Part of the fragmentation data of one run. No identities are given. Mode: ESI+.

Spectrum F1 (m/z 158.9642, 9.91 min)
mz,intensity
90.977,100
92.978,11
135.981,13

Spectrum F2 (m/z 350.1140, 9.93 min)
mz,intensity
184.857,7
210.999,9
227.029,8
228.013,11
229.037,9
251.037,11
253.038,5
258.738,5
268.059,72
269.056,9
270.056,36
292.069,11
309.084,100
310.102,12
311.053,10
311.090,22
327.163,14
329.886,7

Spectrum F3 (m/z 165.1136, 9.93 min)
mz,intensity
84.960,12
115.962,14
116.943,13
120.979,14
124.033,17
124.080,16
137.981,29
141.977,7
143.999,29
149.970,19
159.978,7
161.967,17
162.007,41
162.908,16
165.111,100

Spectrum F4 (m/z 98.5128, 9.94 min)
mz,intensity
79.002,100
87.004,95
96.005,74

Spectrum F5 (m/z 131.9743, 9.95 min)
mz,intensity
84.963,19
88.018,9
90.903,12
109.098,5
112.967,8
115.962,9
117.957,9
117.997,11
118.934,7
118.966,16
119.008,10
121.011,11
121.880,6
121.939,11
121.968,100

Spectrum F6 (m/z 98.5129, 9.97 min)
mz,intensity
81.940,46
87.005,100
95.999,24

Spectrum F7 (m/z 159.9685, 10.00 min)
mz,intensity
81.069,17
97.967,10
115.983,18
118.943,26
131.980,13
132.984,15
135.912,10
135.950,17
143.955,20
148.959,14
155.974,11
159.972,100

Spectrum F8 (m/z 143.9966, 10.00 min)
mz,intensity
84.947,11
84.962,22
98.974,10
100.951,12
100.992,7
101.954,9
102.960,11
103.950,16
108.956,8
110.955,13
114.945,13
115.965,13
121.967,100
122.022,33
131.957,8
133.982,21
135.963,17
137.950,8

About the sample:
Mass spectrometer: maXis
Run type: pooled QC
Method: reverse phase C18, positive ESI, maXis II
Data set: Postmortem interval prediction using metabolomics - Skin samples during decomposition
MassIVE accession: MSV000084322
